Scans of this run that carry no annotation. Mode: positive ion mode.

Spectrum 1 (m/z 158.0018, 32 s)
125.0017 | 100; 106.9912 | 40; 97.0070 | 39; 134.9715 | 15; 116.9609 | 11; 78.9967 | 7; 148.0174 | 6; 75.9351 | 6; 93.9453 | 4; 130.0070 | 3; 111.9674 | 3; 158.0020 | 3; 120.0226 | 2

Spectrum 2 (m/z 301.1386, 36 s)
164.9189 | 100; 301.1382 | 74; 186.9106 | 20; 232.9066 | 16; 204.9215 | 10; 254.8977 | 10; 232.9319 | 4; 90.9760 | 4; 118.0052 | 3; 261.3152 | 3

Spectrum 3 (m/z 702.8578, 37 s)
226.9500 | 100; 158.9630 | 45; 90.9760 | 35; 362.9239 | 21; 294.9369 | 6; 430.9105 | 6

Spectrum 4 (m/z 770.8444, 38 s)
226.9499 | 100; 158.9630 | 44; 90.9760 | 41; 362.9229 | 28; 430.9104 | 15; 226.9706 | 7; 294.3462 | 5; 232.0942 | 4; 294.9379 | 4; 85.9195 | 4; 87.0331 | 3; 141.1282 | 3

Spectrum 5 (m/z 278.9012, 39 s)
149.0223 | 100; 278.9013 | 69; 219.0554 | 5; 80.9476 | 4; 90.9762 | 3; 228.9069 | 3; 167.0332 | 2; 250.9498 | 2

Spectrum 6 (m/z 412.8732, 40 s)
412.8733 | 100; 301.1390 | 17; 189.0145 | 5; 171.0041 | 5; 348.8663 | 3; 394.8673 | 3; 90.9758 | 2; 230.9012 | 2; 98.8944 | 2; 128.0592 | 2

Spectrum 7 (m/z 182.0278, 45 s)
159.0121 | 100; 130.9814 | 16; 116.9651 | 14; 144.9965 | 12; 139.9873 | 7; 156.9966 | 7; 112.9656 | 6; 105.9622 | 5; 168.0121 | 4; 158.9711 | 4; 182.0279 | 3; 123.9446 | 3; 175.0062 | 2; 149.9610 | 2; 131.9524 | 2; 80.9447 | 2

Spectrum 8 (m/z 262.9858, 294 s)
105.0329 | 100; 239.9702 | 66; 257.9803 | 35; 199.9754 | 29; 181.9650 | 27; 196.0049 | 13; 195.9805 | 13; 262.9848 | 11; 195.9446 | 5; 183.9815 | 5; 177.9953 | 4; 155.9863 | 4; 237.9073 | 4; 239.9923 | 4; 165.9705 | 3; 172.9906 | 3; 94.0410 | 3; 95.0488 | 3; 171.9819 | 3; 153.9704 | 2; 154.9794 | 2

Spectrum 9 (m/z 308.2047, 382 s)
220.9049 | 100; 243.9208 | 30; 238.9152 | 29; 192.9102 | 14; 202.8940 | 13; 210.9204 | 11; 225.9106 | 8; 220.9252 | 7; 266.9361 | 7; 261.9308 | 6; 228.2491 | 4; 92.8927 | 3; 239.8697 | 3

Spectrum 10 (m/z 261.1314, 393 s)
237.9067 | 100; 255.9172 | 24; 99.0070 | 19; 84.9591 | 18; 261.1294 | 13; 117.0175 | 10; 219.8964 | 9; 194.9395 | 6; 197.9132 | 5; 102.9695 | 5; 179.9020 | 5; 198.9228 | 4; 199.9276 | 4; 181.9185 | 4; 123.9154 | 4

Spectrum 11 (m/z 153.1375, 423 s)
153.1375 | 100; 89.0013 | 11; 112.0171 | 6; 98.0065 | 6; 117.9586 | 3; 101.0104 | 2; 135.9691 | 2; 111.9676 | 1; 140.9745 | 1; 100.0136 | 1; 79.9960 | 1; 88.0036 | 1; 129.9780 | 1

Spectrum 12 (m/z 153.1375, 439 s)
153.1375 | 100; 89.0014 | 10; 112.0171 | 6; 98.0065 | 5; 101.0101 | 3; 117.9587 | 2; 135.9691 | 2; 100.0136 | 1; 111.9675 | 1; 140.9746 | 1; 129.9781 | 1; 88.0037 | 1; 79.9959 | 1; 110.0155 | 1

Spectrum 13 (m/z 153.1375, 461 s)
153.1376 | 100; 89.0014 | 11; 112.0171 | 6; 98.0066 | 5; 117.9586 | 3; 101.0105 | 2; 100.0135 | 2; 135.9692 | 2; 140.9747 | 1; 111.9676 | 1; 79.9961 | 1; 88.0037 | 1; 110.0156 | 1; 118.9666 | 1

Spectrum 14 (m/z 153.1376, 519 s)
153.1377 | 100; 89.0014 | 11; 112.0172 | 7; 98.0067 | 6; 117.9587 | 3; 101.0105 | 3; 135.9693 | 2; 100.0136 | 2; 140.9747 | 1; 111.9678 | 1; 79.9961 | 1; 118.9672 | 1

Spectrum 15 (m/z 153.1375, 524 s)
153.1376 | 100; 89.0014 | 11; 112.0172 | 8; 98.0066 | 6; 101.0105 | 3; 117.9587 | 3; 135.9691 | 2; 140.9744 | 1; 100.0138 | 1; 79.9961 | 1; 88.0037 | 1; 111.9675 | 1; 118.9665 | 1; 110.0158 | 1

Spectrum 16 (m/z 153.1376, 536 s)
153.1375 | 100; 89.0014 | 10; 112.0171 | 7; 98.0065 | 6; 117.9586 | 3; 101.0102 | 3; 135.9692 | 2; 140.9746 | 1; 100.0136 | 1; 79.9961 | 1; 118.9663 | 1; 111.9678 | 1; 88.0036 | 1

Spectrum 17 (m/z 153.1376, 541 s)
153.1376 | 100; 89.0014 | 11; 112.0172 | 7; 98.0066 | 6; 101.0104 | 3; 117.9587 | 3; 135.9693 | 2; 140.9744 | 1; 100.0137 | 1; 79.9960 | 1; 111.9678 | 1; 88.0037 | 1; 118.9667 | 1; 110.0158 | 1

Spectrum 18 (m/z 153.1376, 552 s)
153.1375 | 100; 89.0014 | 11; 112.0171 | 7; 98.0066 | 6; 117.9586 | 3; 101.0105 | 3; 135.9691 | 2; 100.0137 | 1; 140.9743 | 1; 88.0036 | 1; 95.0848 | 1; 79.9960 | 1; 111.9679 | 1; 118.9666 | 1

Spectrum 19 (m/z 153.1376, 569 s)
153.1376 | 100; 89.0014 | 10; 112.0171 | 8; 98.0066 | 6; 117.9586 | 3; 101.0104 | 3; 135.9691 | 2; 100.0135 | 1; 140.9744 | 1; 79.9961 | 1; 88.0037 | 1; 118.9666 | 1; 110.0156 | 1; 111.0194 | 1

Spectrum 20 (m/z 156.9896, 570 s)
115.9633 | 100; 133.9737 | 49; 156.9897 | 14; 92.9475 | 14; 139.0674 | 9; 141.0472 | 4; 126.9546 | 4; 97.0644 | 3; 116.9712 | 3; 116.0010 | 3; 144.9652 | 2; 110.9833 | 2

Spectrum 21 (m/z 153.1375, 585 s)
153.1375 | 100; 89.0013 | 10; 112.0171 | 8; 98.0065 | 7; 117.9586 | 3; 101.0105 | 3; 135.9692 | 2; 140.9743 | 1; 100.0136 | 1; 79.9961 | 1; 110.0155 | 1; 118.9667 | 1; 121.0223 | 1; 88.0035 | 1

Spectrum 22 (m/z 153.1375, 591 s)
153.1376 | 100; 89.0014 | 11; 112.0172 | 9; 98.0066 | 5; 117.9587 | 3; 101.0106 | 3; 135.9693 | 2; 140.9746 | 1; 100.0136 | 1; 88.0038 | 1; 79.9960 | 1; 118.9668 | 1; 111.0196 | 1

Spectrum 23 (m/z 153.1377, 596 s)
153.1376 | 100; 89.0014 | 11; 112.0172 | 9; 98.0066 | 6; 117.9587 | 3; 101.0106 | 3; 135.9692 | 2; 140.9745 | 1; 100.0137 | 1; 79.9961 | 1; 88.0038 | 1; 118.9668 | 1

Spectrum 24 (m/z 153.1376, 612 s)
153.1376 | 100; 89.0014 | 11; 112.0172 | 8; 98.0066 | 5; 117.9587 | 3; 101.0107 | 3; 135.9693 | 2; 100.0136 | 1; 140.9746 | 1; 79.9961 | 1; 88.0038 | 1

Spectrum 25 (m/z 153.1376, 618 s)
153.1376 | 100; 89.0014 | 10; 112.0172 | 8; 98.0066 | 5; 117.9587 | 3; 101.0107 | 3; 135.9694 | 2; 100.0137 | 1; 140.9746 | 1; 88.0038 | 1; 79.9961 | 1; 118.9668 | 1

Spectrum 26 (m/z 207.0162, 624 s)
115.9633 | 100; 133.9738 | 42; 184.0002 | 16; 156.9897 | 14; 165.9904 | 9; 165.1127 | 6; 116.9712 | 5; 207.0164 | 4; 147.1160 | 4; 166.0966 | 4; 109.1007 | 3; 151.0746 | 3; 124.0862 | 3; 95.0850 | 3; 80.9475 | 3; 107.0846 | 3; 121.1007 | 3; 137.0958 | 2; 148.0862 | 2; 89.0592 | 2; 149.0956 | 2; 138.9794 | 2

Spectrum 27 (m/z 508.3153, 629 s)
473.2784 | 100; 361.1543 | 66; 305.0919 | 50; 417.2166 | 27; 263.0456 | 9; 251.0455 | 8; 459.2629 | 7; 307.1092 | 7; 435.2264 | 5; 379.1638 | 5; 363.1690 | 4; 431.2327 | 4; 372.1652 | 3; 444.1497 | 3; 462.1588 | 3; 403.2002 | 3; 467.2026 | 3; 491.2904 | 3; 375.1710 | 2

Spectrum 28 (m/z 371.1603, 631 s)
371.1597 | 100; 195.0626 | 13; 268.2627 | 9; 184.0548 | 5; 165.0519 | 5; 220.7825 | 4

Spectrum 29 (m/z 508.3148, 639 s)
473.2783 | 100; 361.1541 | 72; 305.0923 | 56; 459.2625 | 50; 307.1071 | 34; 251.0456 | 29; 417.2168 | 29; 379.1651 | 24; 435.2277 | 19; 363.1690 | 14; 403.2028 | 11; 372.1629 | 11; 263.0448 | 10; 491.2891 | 8; 397.1772 | 5; 305.0602 | 5; 191.1413 | 4; 375.1712 | 4; 419.2297 | 4; 90.9762 | 4; 319.1063 | 3; 444.1465 | 3

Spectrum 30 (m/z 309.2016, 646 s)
309.2014 | 100; 90.9762 | 22; 240.9021 | 4; 98.9837 | 3; 132.0685 | 3; 263.0906 | 2; 128.9083 | 2

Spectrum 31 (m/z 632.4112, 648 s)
632.4146 | 100; 207.1005 | 94; 177.1266 | 90; 263.1625 | 53; 320.1099 | 41; 268.2321 | 36; 444.1331 | 33; 164.8505 | 31

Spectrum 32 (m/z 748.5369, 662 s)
705.4962 | 100; 327.0761 | 60; 579.3571 | 39; 453.2161 | 34; 85.1008 | 13; 251.0439 | 2

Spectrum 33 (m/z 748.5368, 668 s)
705.4960 | 100; 327.0759 | 48; 579.3560 | 35; 453.2157 | 33; 85.1007 | 12

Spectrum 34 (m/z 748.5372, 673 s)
705.4963 | 100; 327.0760 | 50; 579.3563 | 39; 453.2158 | 30; 85.1008 | 10

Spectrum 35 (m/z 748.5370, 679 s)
705.4961 | 100; 327.0759 | 61; 579.3557 | 38; 453.2159 | 32; 85.1007 | 13; 251.0448 | 2

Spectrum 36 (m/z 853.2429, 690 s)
91.0568 | 100; 356.0684 | 51; 355.0675 | 49; 299.0591 | 44; 357.0658 | 44; 285.0072 | 34; 167.0542 | 33; 359.0261 | 30; 300.0599 | 29; 361.0239 | 28; 301.0576 | 28; 360.0267 | 27; 358.0663 | 26; 287.0056 | 24; 286.0075 | 22; 223.0623 | 18; 225.0414 | 18; 362.0240 | 15; 114.0726 | 13; 372.1009 | 12; 373.0977 | 12; 302.0582 | 11

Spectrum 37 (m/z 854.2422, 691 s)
91.0567 | 100; 357.0655 | 58; 361.0236 | 39; 355.0682 | 37; 301.0567 | 37; 285.0068 | 37; 356.0677 | 36; 299.0588 | 35; 287.0051 | 29; 358.0651 | 24; 359.0251 | 23; 167.0546 | 19; 373.0979 | 19; 223.0625 | 19; 300.0602 | 18; 362.0229 | 16; 360.0269 | 15; 375.0795 | 15; 225.0415 | 15; 431.0845 | 14; 286.0073 | 13; 359.0643 | 13

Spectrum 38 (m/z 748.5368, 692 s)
705.4958 | 100; 327.0760 | 55; 579.3559 | 39; 453.2156 | 33; 85.1007 | 11; 251.0448 | 3

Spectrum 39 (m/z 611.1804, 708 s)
356.0683 | 100; 91.0568 | 88; 355.0677 | 70; 285.0079 | 49; 239.0935 | 49; 299.0598 | 40; 286.0081 | 37; 300.0603 | 35; 167.0544 | 32; 240.0942 | 29; 374.0789 | 18; 419.9930 | 17; 373.0782 | 12; 114.0726 | 11; 221.0828 | 11; 303.0183 | 10; 418.9926 | 10; 149.0439 | 10; 268.9766 | 9; 168.0544 | 8; 416.0345 | 8; 92.0555 | 8

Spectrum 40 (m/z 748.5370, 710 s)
705.4965 | 100; 327.0760 | 60; 579.3562 | 42; 453.2158 | 36; 85.1007 | 15; 251.0447 | 4

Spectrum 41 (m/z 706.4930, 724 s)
495.2626 | 100; 439.2005 | 56; 551.3246 | 53; 607.3872 | 52; 663.4492 | 36; 383.1388 | 31; 706.4985 | 31; 327.0760 | 29; 580.3589 | 17; 328.0793 | 13; 454.2200 | 10; 453.2153 | 7; 85.1008 | 6; 579.3566 | 3

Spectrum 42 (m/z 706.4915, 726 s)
495.2626 | 100; 439.2003 | 54; 607.3870 | 53; 551.3248 | 52; 663.4492 | 36; 383.1383 | 28; 327.0760 | 15; 706.4981 | 8; 580.3599 | 3; 328.0798 | 3; 454.2196 | 2

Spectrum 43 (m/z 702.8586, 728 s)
226.9501 | 100; 158.9631 | 50; 90.9760 | 41; 362.9242 | 23; 294.9383 | 6; 430.9129 | 5

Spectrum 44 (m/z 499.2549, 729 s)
481.2447 | 100; 90.9761 | 87; 226.9500 | 82; 158.9630 | 67; 425.1819 | 6; 275.0786 | 2

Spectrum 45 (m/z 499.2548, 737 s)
481.2447 | 100; 90.9761 | 56; 226.9501 | 55; 158.9630 | 50; 425.1828 | 7; 275.0787 | 3

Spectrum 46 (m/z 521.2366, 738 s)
521.2369 | 100; 315.0713 | 37; 124.9367 | 29; 404.2043 | 16; 503.2259 | 13; 460.2663 | 8; 385.1768 | 7; 348.1425 | 5; 331.1015 | 4; 403.2001 | 4; 292.0807 | 3; 347.1378 | 3; 291.0758 | 2; 142.9471 | 2; 404.2583 | 1; 177.0534 | 1; 459.2669 | 1

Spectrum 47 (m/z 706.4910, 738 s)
495.2625 | 100; 439.2002 | 53; 551.3245 | 52; 607.3868 | 52; 663.4493 | 36; 383.1382 | 28; 327.0757 | 13; 706.4967 | 4

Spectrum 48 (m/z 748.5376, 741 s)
705.4962 | 100; 327.0759 | 57; 579.3561 | 42; 453.2156 | 36; 85.1007 | 12; 85.0755 | 4; 251.0452 | 3

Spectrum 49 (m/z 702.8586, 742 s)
226.9501 | 100; 158.9630 | 51; 90.9761 | 39; 362.9243 | 22; 294.9374 | 6; 430.9117 | 6

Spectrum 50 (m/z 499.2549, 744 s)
481.2447 | 100; 226.9500 | 77; 90.9760 | 73; 158.9631 | 67; 425.1825 | 6; 275.0784 | 3

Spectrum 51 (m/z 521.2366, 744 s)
521.2368 | 100; 315.0713 | 36; 124.9367 | 30; 503.2261 | 14; 404.2044 | 12; 385.1761 | 8; 460.2661 | 8; 348.1429 | 4; 331.1011 | 4; 403.2008 | 4; 291.0758 | 2; 347.1383 | 2; 292.0799 | 2; 142.9469 | 1; 410.7040 | 1; 90.9761 | 1

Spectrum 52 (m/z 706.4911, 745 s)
495.2626 | 100; 607.3869 | 55; 439.2003 | 55; 551.3245 | 53; 663.4493 | 35; 383.1381 | 28; 327.0756 | 17; 706.4979 | 12; 580.3610 | 6; 328.0790 | 5; 454.2205 | 3; 453.2179 | 3; 579.3547 | 2; 85.1005 | 2

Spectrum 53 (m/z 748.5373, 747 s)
705.4959 | 100; 327.0759 | 55; 579.3561 | 41; 453.2158 | 33; 85.1007 | 11; 251.0448 | 2; 85.0755 | 2

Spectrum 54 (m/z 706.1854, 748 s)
706.1854 | 100; 495.2625 | 32; 439.2004 | 19; 607.3865 | 19; 551.3249 | 17; 663.4496 | 13; 383.1382 | 10; 327.0757 | 7; 328.0790 | 3; 580.3596 | 3; 454.2182 | 2; 453.2191 | 1; 91.0567 | 1; 85.1007 | 1; 359.0623 | 1; 357.0656 | 1

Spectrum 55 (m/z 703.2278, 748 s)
91.0568 | 100; 226.9501 | 96; 357.0659 | 48; 158.9631 | 43; 356.0686 | 40; 358.0660 | 38; 90.9761 | 38; 299.0584 | 36; 301.0576 | 32; 300.0598 | 32; 355.0680 | 28; 361.0242 | 27; 285.0073 | 24; 287.0055 | 24; 360.0265 | 23; 286.0075 | 22; 362.9242 | 18; 302.0581 | 17; 362.0246 | 17; 223.0621 | 17; 373.0989 | 15; 167.0545 | 15

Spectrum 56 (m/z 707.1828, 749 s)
707.1840 | 100; 496.2663 | 21; 608.3923 | 12; 552.3287 | 12; 664.4536 | 11; 440.2037 | 10; 495.2623 | 9; 439.1996 | 7; 384.1410 | 4; 383.1388 | 4; 551.3223 | 4; 328.0782 | 3; 607.3916 | 3; 327.0747 | 3; 663.4467 | 1; 455.2252 | 1; 581.3607 | 1; 384.0966 | 1; 367.1962 | 1; 329.0852 | 1; 580.3624 | 1; 454.2270 | 1

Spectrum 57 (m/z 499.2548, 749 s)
90.9761 | 100; 226.9501 | 95; 481.2447 | 91; 158.9631 | 82; 425.1818 | 6; 275.0799 | 3; 362.9237 | 2

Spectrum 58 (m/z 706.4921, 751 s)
495.2627 | 100; 439.2006 | 54; 607.3868 | 52; 551.3248 | 51; 663.4493 | 37; 383.1379 | 29; 327.0756 | 26; 706.4982 | 19; 580.3578 | 11; 328.0796 | 10; 454.2181 | 8; 453.2155 | 6; 85.1007 | 5; 579.3582 | 3

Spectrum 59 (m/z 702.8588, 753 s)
226.9501 | 100; 158.9631 | 48; 90.9761 | 37; 362.9240 | 20; 430.9110 | 6; 91.0569 | 6; 294.9372 | 6; 357.0667 | 4; 356.0693 | 3; 300.0611 | 2; 355.0673 | 2; 299.0602 | 2; 358.0679 | 2

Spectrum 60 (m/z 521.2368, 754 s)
521.2368 | 100; 315.0715 | 38; 124.9367 | 32; 385.1760 | 22; 503.2268 | 13; 404.2038 | 13; 460.2672 | 7; 348.1410 | 4; 403.1990 | 4; 331.1029 | 3; 347.1380 | 3; 291.0768 | 3; 292.0787 | 2; 453.1618 | 2; 301.0606 | 1; 90.9759 | 1; 142.9474 | 1; 380.4702 | 1

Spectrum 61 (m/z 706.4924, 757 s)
495.2626 | 100; 551.3245 | 59; 439.2003 | 57; 607.3868 | 53; 663.4501 | 40; 383.1385 | 30; 327.0759 | 29; 706.4991 | 27; 580.3583 | 17; 328.0789 | 13; 454.2196 | 10; 85.1008 | 6; 579.3549 | 5; 453.2154 | 5; 551.4095 | 3

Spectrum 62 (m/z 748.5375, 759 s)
705.4964 | 100; 327.0760 | 59; 579.3559 | 42; 453.2159 | 40; 85.1008 | 13; 251.0464 | 3

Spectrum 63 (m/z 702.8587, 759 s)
226.9501 | 100; 158.9631 | 52; 90.9761 | 39; 362.9240 | 19; 430.9101 | 6; 294.9376 | 5

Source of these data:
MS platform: Q Exactive
Study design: Non-targeted metabolomics of solid-phase extracted dissolved organic matter from seawater and sea spray aerosol produced in a marine aerosol reactor tank during induced phytoplankton blooms. Samples come from several bloom stages and blanks.
Run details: run type: blank
Data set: IIN - MART2018 Sea Spray Aerosol
Accession: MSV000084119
